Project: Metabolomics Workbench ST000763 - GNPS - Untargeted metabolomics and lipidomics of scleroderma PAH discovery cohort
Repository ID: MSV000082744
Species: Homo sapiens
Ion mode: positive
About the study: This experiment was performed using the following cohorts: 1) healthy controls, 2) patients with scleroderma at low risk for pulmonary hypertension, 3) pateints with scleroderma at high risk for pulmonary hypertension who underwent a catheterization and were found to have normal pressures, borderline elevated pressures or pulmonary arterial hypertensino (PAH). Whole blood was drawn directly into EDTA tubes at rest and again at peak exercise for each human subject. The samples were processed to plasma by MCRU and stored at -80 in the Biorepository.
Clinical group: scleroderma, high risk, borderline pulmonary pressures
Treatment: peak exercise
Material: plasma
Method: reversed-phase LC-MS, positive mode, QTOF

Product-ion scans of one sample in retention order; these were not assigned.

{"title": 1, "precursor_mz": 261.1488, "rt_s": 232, "x": [54.9903, 88.0815, 98.9759, 99.9806, 140.0017, 141.0044, 141.0402, 158.9945, 159.0320, 160.0000, 160.0092, 160.0372, 177.0823, 200.0563, 201.0290, 201.0591, 219.1223, 220.0691, 227.1944], "i": [3, 3, 100, 30, 33, 33, 7, 22, 30, 17, 4, 19, 4, 12, 9, 30, 5, 6, 4]}

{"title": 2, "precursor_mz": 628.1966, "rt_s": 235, "x": [207.0318, 223.0618, 266.9970, 281.0514, 297.0823, 341.0176, 355.0688, 371.1010, 429.0849, 445.1179, 593.1378, 593.1642, 628.1938], "i": [6, 25, 22, 17, 9, 18, 97, 100, 15, 29, 5, 4, 65]}

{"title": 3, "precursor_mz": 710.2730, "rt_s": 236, "x": [83.0874, 100.1140, 135.0674, 197.0795, 625.3910, 625.4193, 650.0833, 650.1436, 666.4217, 710.2732], "i": [2, 23, 2, 3, 3, 1, 2, 4, 1, 100]}

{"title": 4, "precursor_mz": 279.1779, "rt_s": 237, "x": [88.1145, 98.9764, 149.0232, 158.9969, 159.0334, 173.0511, 201.0466, 205.0875, 219.0178, 219.0545, 219.0918], "i": [3, 100, 59, 58, 53, 6, 65, 6, 6, 22, 12]}

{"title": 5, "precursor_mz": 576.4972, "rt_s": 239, "x": [279.2318, 385.3455, 447.3415, 523.4506, 541.4603, 559.4712, 576.4952], "i": [50, 5, 4, 6, 15, 100, 74]}

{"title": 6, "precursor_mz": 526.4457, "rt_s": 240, "x": [88.0746, 88.1120, 89.0548, 100.1100, 133.0655, 133.0843, 177.1027, 177.1108, 295.1809, 327.2032, 332.2892, 341.1794, 473.4241, 491.4534, 509.3879, 509.4723], "i": [12, 84, 10, 6, 8, 15, 9, 5, 4, 38, 12, 100, 14, 5, 45, 15]}

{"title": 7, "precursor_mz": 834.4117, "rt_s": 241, "x": [124.9950, 184.0716, 281.0579, 355.0577, 357.0671, 730.3383, 773.5732, 834.4103], "i": [1, 14, 2, 1, 3, 1, 1, 100]}

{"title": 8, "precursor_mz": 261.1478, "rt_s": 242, "x": [54.9873, 98.9759, 99.9810, 140.0019, 141.0043, 158.9961, 159.0348, 159.9993, 160.0349, 178.1010, 200.0234, 200.0583, 200.9667, 201.0224, 201.0654, 201.0998, 202.9806, 219.0904, 220.0532], "i": [7, 100, 18, 24, 18, 32, 26, 17, 23, 6, 8, 5, 3, 11, 22, 5, 7, 5, 9]}

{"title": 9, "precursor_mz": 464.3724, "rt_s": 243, "x": [74.0990, 88.1154, 100.1119, 207.0263, 266.9971, 343.0251, 355.0658, 363.1957, 431.0851, 447.1206, 464.3708], "i": [77, 3, 4, 4, 2, 4, 5, 7, 3, 5, 100]}

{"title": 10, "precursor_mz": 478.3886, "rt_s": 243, "x": [88.0767, 88.1134], "i": [36, 100]}

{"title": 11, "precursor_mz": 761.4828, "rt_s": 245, "x": [179.1069, 219.1743, 688.3923, 744.4545, 761.4821], "i": [4, 80, 3, 10, 100]}

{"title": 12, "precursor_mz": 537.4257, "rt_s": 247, "x": [59.0642, 88.1130, 100.1137, 282.0540, 337.2138, 342.0244, 400.0388, 416.0380, 417.2812, 438.3720, 441.0979, 450.2707, 477.3279, 504.1124, 520.1317, 537.4225], "i": [14, 1, 2, 4, 2, 1, 2, 2, 3, 3, 1, 2, 5, 2, 1, 100]}

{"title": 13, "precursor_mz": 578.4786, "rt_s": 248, "x": [100.1133, 153.0560, 165.0911, 251.1625, 279.1924, 279.2314, 280.2354, 293.2093, 307.2260, 321.2375, 335.2512, 347.1757, 348.1769, 391.3109, 391.3524, 403.2314, 405.3685, 417.3499, 419.3555, 449.3623, 460.3034, 461.3563, 479.3728, 525.4625, 543.4775, 561.4857, 578.4866], "i": [8, 3, 3, 2, 3, 3, 2, 3, 4, 3, 3, 3, 4, 3, 3, 2, 2, 3, 17, 6, 3, 14, 74, 11, 26, 77, 100]}

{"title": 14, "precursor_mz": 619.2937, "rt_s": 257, "x": [117.0113, 305.0924, 361.1524, 392.2924, 401.1901, 410.9339, 496.9570, 497.0233, 533.2237, 558.1860, 558.9916, 559.0500, 559.1017, 559.1668, 559.2302, 559.2669, 563.2186, 563.2360, 584.4407, 589.2795, 602.2300, 602.4587, 617.3043, 619.2916], "i": [3, 1, 3, 1, 1, 1, 1, 2, 1, 1, 1, 1, 1, 1, 2, 2, 2, 4, 1, 14, 1, 3, 1, 100]}

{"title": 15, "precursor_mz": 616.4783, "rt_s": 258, "x": [171.1027, 227.1287, 371.2395, 411.3457, 425.3626, 427.3079, 455.3339, 557.1609, 581.4385, 599.4589, 616.4760], "i": [5, 21, 25, 37, 3, 4, 80, 4, 66, 6, 100]}

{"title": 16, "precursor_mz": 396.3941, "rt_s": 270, "x": [59.0637, 88.1172, 338.3421, 396.3942], "i": [100, 4, 9, 91]}

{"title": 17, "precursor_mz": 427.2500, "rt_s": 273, "x": [100.1096, 101.1192, 164.9849, 179.0016, 339.0464, 364.9948, 427.2514], "i": [16, 7, 22, 23, 2, 10, 100]}

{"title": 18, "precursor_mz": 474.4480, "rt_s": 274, "x": [147.0206, 165.0320, 229.0019, 305.0319, 361.0961, 362.1005, 417.1582, 418.1620], "i": [10, 4, 4, 3, 5, 8, 24, 100]}

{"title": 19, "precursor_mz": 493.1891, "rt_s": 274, "x": [74.0943, 102.1316, 223.0513, 223.0615, 279.1131, 335.1671, 368.8582, 377.0900, 414.8517, 493.1838], "i": [2, 7, 3, 21, 4, 13, 18, 18, 19, 100]}

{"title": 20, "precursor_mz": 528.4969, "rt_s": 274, "x": [83.0852, 100.1152, 411.3776, 528.4935], "i": [8, 100, 5, 69]}

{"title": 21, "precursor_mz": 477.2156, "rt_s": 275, "x": [213.1662, 215.1443, 223.0520, 243.1753, 271.2070, 279.1149, 305.0347, 335.1783, 361.0958, 417.1583, 477.2204], "i": [5, 9, 16, 4, 16, 27, 13, 54, 33, 100, 3]}

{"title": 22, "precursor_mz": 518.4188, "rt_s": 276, "x": [55.0567, 83.0904, 100.1133, 293.1811, 305.1359, 361.1938, 417.1645, 417.2547, 473.3218, 518.4183], "i": [2, 6, 37, 2, 8, 11, 11, 11, 21, 100]}

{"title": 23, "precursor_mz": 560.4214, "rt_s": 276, "x": [88.1134, 100.1112, 170.1289, 361.2007, 417.1640, 473.3121, 560.4160], "i": [39, 2, 2, 3, 7, 15, 100]}

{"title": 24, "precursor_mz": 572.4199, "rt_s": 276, "x": [100.1132, 271.2005, 279.1140, 305.0377, 335.1777, 361.0909, 361.2020, 417.1617, 417.2635, 451.3669, 473.2211, 473.3199, 537.1561, 554.4271, 572.4222], "i": [13, 2, 8, 2, 17, 11, 2, 48, 12, 2, 3, 18, 2, 4, 100]}

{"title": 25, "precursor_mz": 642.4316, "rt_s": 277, "x": [105.0735, 119.0849, 239.2384, 339.1913, 385.2949, 453.3632, 487.3447, 505.3466, 512.1939, 567.2589, 569.2751, 625.3238, 625.4075, 625.6561, 642.4321], "i": [7, 16, 10, 3, 34, 4, 27, 56, 11, 4, 6, 92, 100, 3, 48]}

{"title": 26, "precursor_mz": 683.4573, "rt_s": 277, "x": [335.1771, 336.1833, 500.4473, 509.1962, 510.1881, 511.1914, 566.2573, 567.2528, 621.3113, 622.3105, 622.3329, 623.3132, 623.4186, 624.4236, 624.4534, 683.4597], "i": [5, 6, 4, 4, 10, 17, 8, 16, 8, 12, 4, 100, 4, 4, 4, 12]}

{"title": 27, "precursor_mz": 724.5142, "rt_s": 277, "x": [100.1141, 101.1148, 102.1290, 103.0870, 103.1320, 184.0744, 622.3107, 623.3113, 625.3290, 667.2010, 683.2302, 724.5082], "i": [6, 3, 21, 4, 6, 6, 4, 19, 3, 3, 83, 100]}

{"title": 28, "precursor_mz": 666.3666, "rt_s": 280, "x": [453.1227, 509.1840, 565.2455, 621.3083, 666.3655], "i": [3, 12, 9, 100, 84]}

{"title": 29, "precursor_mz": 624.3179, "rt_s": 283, "x": [159.0812, 206.0450, 207.0399, 213.1636, 216.1472, 221.0865, 223.0521, 224.0553, 225.0574, 271.2071, 272.2101, 273.2130, 274.2143, 279.1157, 280.1178, 281.1185, 282.1267, 335.1753, 336.1761, 337.1836, 338.1802, 338.1900, 400.0693, 435.1551, 436.1418, 454.1249, 455.1282, 456.1283, 510.1867, 511.1860, 512.1926, 566.2583, 567.2417, 567.2610, 568.2567, 624.3175], "i": [1, 1, 1, 1, 1, 1, 3, 2, 2, 1, 2, 1, 1, 1, 2, 2, 2, 1, 1, 2, 1, 1, 1, 1, 1, 2, 4, 5, 4, 10, 16, 1, 1, 1, 11, 100]}

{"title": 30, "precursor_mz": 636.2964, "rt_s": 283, "x": [265.0929, 337.1520, 619.2867, 621.2941, 621.3090], "i": [5, 20, 100, 4, 13]}

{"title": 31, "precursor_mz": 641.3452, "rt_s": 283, "x": [455.1267, 511.1894, 512.1929, 567.2531, 568.2542, 623.3138, 624.3169, 641.3409], "i": [3, 9, 14, 4, 13, 4, 100, 21]}

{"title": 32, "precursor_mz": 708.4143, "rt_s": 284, "x": [88.0769, 88.1139, 509.1843, 565.2455, 621.3083, 706.1551], "i": [16, 100, 4, 3, 41, 5]}

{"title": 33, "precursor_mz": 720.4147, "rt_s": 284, "x": [83.0870, 100.1135, 509.1876, 565.2441, 621.3096, 718.1125, 720.4117], "i": [1, 16, 1, 1, 14, 1, 100]}

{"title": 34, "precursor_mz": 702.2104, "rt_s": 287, "x": [73.0472, 147.0692, 184.0731, 207.0293, 223.0654, 266.9996, 281.0505, 297.0828, 341.0192, 355.0704, 371.1013, 429.0871, 445.1224, 643.2586, 651.1603, 667.1710, 685.1738, 702.2093], "i": [2, 2, 4, 3, 15, 14, 19, 10, 31, 64, 49, 36, 40, 4, 2, 16, 4, 100]}

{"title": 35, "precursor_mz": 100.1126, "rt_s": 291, "x": [53.0403, 55.0579, 83.0876, 100.1144], "i": [4, 100, 71, 65]}

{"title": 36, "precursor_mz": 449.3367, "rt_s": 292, "x": [59.0635, 348.1506, 350.3491, 366.2186, 449.3358], "i": [90, 5, 14, 6, 100]}

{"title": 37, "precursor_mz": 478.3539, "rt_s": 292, "x": [88.0773, 88.1134], "i": [30, 100]}

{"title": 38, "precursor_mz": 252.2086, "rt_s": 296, "x": [84.0835, 108.0823, 109.0393, 124.0533, 126.0665, 149.0235, 150.0323, 151.0818, 168.0388, 168.1142, 169.0960, 210.0904, 210.1230, 210.1604, 217.1077, 235.1186, 235.1719, 252.2075], "i": [9, 6, 18, 8, 57, 2, 5, 12, 2, 71, 7, 3, 27, 50, 3, 9, 55, 100]}

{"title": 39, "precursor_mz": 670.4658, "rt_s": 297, "x": [59.0595, 59.0664, 83.0476, 100.1105, 100.1150, 111.0443, 249.0399, 385.2932, 477.4723, 607.4797, 625.2871, 625.3365, 625.3865, 625.4169, 625.4512, 653.3696, 653.4475, 670.4571], "i": [5, 5, 4, 4, 11, 6, 24, 47, 9, 15, 15, 15, 22, 72, 5, 10, 82, 100]}

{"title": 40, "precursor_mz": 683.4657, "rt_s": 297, "x": [59.0628, 545.2531, 621.3106, 622.3101, 623.3165, 623.4324, 623.4713, 683.4731], "i": [12, 4, 6, 7, 79, 6, 20, 100]}
